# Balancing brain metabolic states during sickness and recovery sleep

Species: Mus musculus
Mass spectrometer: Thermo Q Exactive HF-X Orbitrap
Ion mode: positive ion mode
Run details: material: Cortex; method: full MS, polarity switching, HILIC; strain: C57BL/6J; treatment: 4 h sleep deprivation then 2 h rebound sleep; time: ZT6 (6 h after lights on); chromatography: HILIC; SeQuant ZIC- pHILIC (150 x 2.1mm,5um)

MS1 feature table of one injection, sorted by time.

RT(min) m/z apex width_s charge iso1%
9.45 252.0723 3.6e5 6 - -
9.45 116.1433 3.2e5 21 - -
9.47 306.0579 4.5e6 7 1 8
9.47 384.1142 2.2e6 8 1 18
9.47 140.0105 2.2e6 6 - -
9.47 325.1058 7.6e5 9 - -
9.47 271.1033 5.4e5 16 - -
9.47 384.0350 3.7e5 6 - -
9.47 170.0922 3.0e5 15 - -
9.49 195.0027 2.6e6 9 - -
9.49 164.0916 1.3e6 7 - -
9.49 302.0629 1.1e6 8 - -
9.49 278.0631 9.0e5 7 - -
9.49 458.0795 8.2e5 6 - -
9.49 284.0525 8.0e5 9 - -
9.49 335.0631 6.5e5 9 - -
9.49 338.3412 5.1e5 165 - -
9.49 248.0526 4.3e5 8 - -
9.49 367.0156 4.0e5 6 - -
9.49 353.0198 3.3e5 6 - -
9.49 248.0314 2.9e5 4 - -
9.51 190.0473 1.7e6 8 - -
9.51 345.0339 1.6e6 6 - -
9.51 249.0631 1.5e6 15 - -
9.51 250.9978 1.2e6 9 - -
9.51 176.9613 6.4e5 10 - -
9.51 482.1972 5.3e5 8 - -
9.51 356.0862 4.4e5 6 - -
9.51 405.0006 4.1e5 7 - -
9.51 348.9842 4.0e5 9 - -
9.51 198.9530 3.8e5 21 - -
9.51 324.0447 2.8e5 6 - -
9.53 124.0868 3.6e6 4 - -
9.53 84.0443 3.2e6 15 - -
9.53 135.1014 2.7e6 32 - -
9.53 231.0973 2.1e6 10 - -
9.53 126.0218 1.7e6 4 - -
9.53 212.1196 5.3e5 15 - -
9.53 132.0889 4.2e5 7 - -
9.53 519.0380 3.7e5 7 - -
9.54 113.0708 1.4e6 8 - -
9.54 205.0817 1.4e6 9 - -
9.54 497.0559 1.3e6 7 - -
9.54 347.0245 1.3e6 9 1 14
9.54 210.1335 9.6e5 86 - -
9.54 106.0862 8.9e5 15 - -
9.54 263.0870 4.7e5 8 - -
9.54 395.1604 4.2e5 12 - -
9.54 177.0999 3.1e5 7 - -
9.54 420.1622 2.9e5 12 - -
9.56 245.0607 4.6e6 9 - -
9.56 239.1387 3.0e6 94 1 14
9.56 97.0283 2.3e6 9 - -
9.56 649.0778 1.2e6 7 - -
9.56 112.0505 8.7e5 10 - -
9.56 378.0706 8.3e5 9 - -
9.56 345.0711 7.1e5 15 1 28
9.56 511.0958 6.9e5 9 - -
9.56 342.0691 6.8e5 8 - -
9.56 264.0392 4.8e5 9 - -
9.56 813.1492 4.5e5 7 - -
9.56 671.0599 3.6e5 6 - -
9.56 360.0602 3.4e5 9 - -
9.56 202.1800 3.3e5 84 - -
9.58 245.5624 6.7e5 10 - -
9.58 360.1494 5.1e5 17 - -
9.58 501.0062 3.5e5 8 - -
9.58 114.0549 3.5e5 19 - -
9.60 158.0447 3.8e6 7 - -
9.60 258.1098 3.8e6 6 1 11
9.60 124.0869 3.4e6 19 - -
9.60 122.0810 3.2e6 17 - -
9.60 336.1396 1.5e6 9 1 13
9.60 190.0497 6.0e5 17 - -
9.60 212.0699 5.3e5 10 - -
9.60 358.1217 3.6e5 7 - -
9.60 275.1347 2.9e5 10 - -
9.60 156.0720 2.7e5 6 - -
9.62 176.9711 3.2e6 31 - -
9.62 218.1134 1.0e6 7 - -
9.62 212.0889 7.6e5 36 - -
9.62 195.0877 4.5e5 195 - -
9.64 125.0709 2.0e6 67 - -
9.64 241.1235 6.9e5 10 - -
9.64 241.0982 4.5e5 10 - -
9.64 156.0606 4.1e5 11 - -
9.64 186.0782 3.9e5 4 - -
9.64 112.0869 3.2e5 13 - -
9.64 248.9825 3.0e5 6 - -
9.64 313.1753 2.6e5 34 - -
9.66 121.0683 4.4e6 6 - -
9.66 255.0642 1.6e6 8 - -
9.66 582.0602 8.6e5 7 - -
9.66 260.0526 7.8e5 8 - -
9.66 157.0738 7.6e5 9 - -
9.66 263.1112 6.9e5 7 - -
9.66 207.1239 6.7e5 74 - -
9.66 93.0447 4.7e5 10 - -
9.68 128.1069 3.6e6 8 - -
9.68 224.1028 2.8e6 9 1 11
9.68 171.0052 1.8e6 9 - -
9.68 191.0661 1.4e6 9 - -
9.68 188.0317 8.6e5 9 - -
9.68 176.0664 5.0e5 6 - -
9.68 452.2166 5.0e5 10 1 29
9.69 114.0662 4.5e6 24 - -
9.69 135.1015 2.9e6 17 - -
9.69 112.5551 2.1e6 8 - -
9.69 242.1266 1.2e6 10 1 11
9.69 88.1120 1.2e6 84 - -
9.69 262.1031 9.6e5 20 1 17
9.69 95.0604 8.9e5 10 - -
9.69 151.0754 6.9e5 12 - -
9.69 121.5700 6.3e5 8 - -
9.69 74.0600 5.6e5 82 - -
9.69 630.0702 5.5e5 9 - -
9.69 848.2102 5.4e5 7 - -
9.69 179.1291 4.4e5 10 - -
9.69 192.9872 3.6e5 7 - -
9.69 113.0572 3.0e5 8 - -
9.69 238.0919 2.9e5 6 - -
9.69 182.0560 2.6e5 9 - -
9.71 608.0882 4.2e6 8 1 17
9.71 185.0766 3.7e6 17 - -
9.71 204.0866 2.3e6 9 1 11
9.71 144.0655 9.0e5 11 - -
9.71 212.1009 7.4e5 71 - -
9.71 234.0768 6.7e5 26 - -
9.71 625.1145 5.8e5 9 - -
9.71 126.0549 5.8e5 24 - -
9.71 405.0088 4.5e5 8 - -
9.71 270.1003 3.9e5 9 - -
9.71 241.1005 3.6e5 4 - -
9.71 156.0617 3.3e5 4 - -
9.71 212.0370 3.3e5 11 - -
9.71 96.0443 3.2e5 9 - -
9.71 134.0811 3.0e5 8 - -
9.71 452.1646 3.0e5 6 - -
9.71 97.0648 2.8e5 12 - -
9.73 277.1391 3.6e6 9 1 12
9.73 138.0549 1.9e6 9 - -
9.73 186.0757 1.2e6 9 1 8
9.73 819.1239 5.1e5 6 - -
9.73 616.0449 3.7e5 6 - -
9.73 195.0166 3.2e5 8 - -
9.73 445.0604 2.8e5 7 - -
9.73 168.1018 2.7e5 21 - -
9.75 423.0784 4.5e6 6 1 7
9.75 148.0604 4.5e6 17 - -
9.75 249.0451 4.3e6 9 - -
9.75 290.0200 1.5e6 9 - -
9.75 423.1303 1.1e6 8 - -
9.75 234.0249 8.1e5 8 - -
9.75 216.0143 3.9e5 8 - -
9.75 483.0452 3.8e5 4 - -
9.75 251.0409 3.4e5 9 - -
9.75 163.0752 3.4e5 86 - -
9.75 248.0418 2.7e5 6 - -
9.77 213.0399 5.1e5 9 - -
9.77 239.0312 4.7e5 8 - -
9.79 128.1069 3.5e6 102 - -
9.79 639.0717 3.3e6 6 1 15
9.79 324.0587 1.1e6 7 - -
9.79 615.1538 9.2e5 9 1 26
9.79 241.0486 7.6e5 9 - -
9.79 213.0946 5.9e5 57 - -
9.79 148.0716 5.6e5 9 - -
9.79 198.0759 5.2e5 9 - -
9.81 214.0906 4.4e6 88 1 7
9.81 855.0650 2.9e6 6 1 26
9.81 450.0179 2.0e6 8 - -
9.81 102.1276 1.5e6 99 - -
9.81 384.1494 1.4e6 8 1 15
9.81 506.0134 1.0e6 7 - -
9.81 235.0922 7.6e5 10 - -
9.81 282.1180 6.7e5 11 - -
9.81 212.1192 6.2e5 6 - -
9.81 560.0896 6.0e5 4 - -
9.81 639.1236 5.8e5 8 - -
9.81 603.9999 4.1e5 7 - -
9.83 353.0617 1.4e6 6 - -
9.83 175.0825 1.1e6 8 - -
9.83 776.0826 9.2e5 7 1 17
9.83 212.0901 7.9e5 10 - -
9.83 107.0074 6.7e5 9 - -
9.83 107.0086 4.8e5 9 - -
9.83 193.1334 3.4e5 36 - -
9.84 136.0617 3.0e6 12 1 6
9.84 611.0108 4.7e5 6 - -
9.84 371.0357 2.9e5 8 - -
9.84 184.0538 2.6e5 12 - -
9.86 349.0539 5.6e6 8 1 10
9.86 137.0458 4.9e6 9 1 6
9.88 490.0728 2.8e6 7 1 14
9.88 250.0932 2.0e6 8 1 13
9.88 710.0741 1.6e6 7 1 16
9.88 220.0036 1.2e6 7 - -
9.88 298.0964 9.6e5 9 - -
9.88 343.0117 9.0e5 6 - -
9.88 851.0929 6.6e5 6 - -
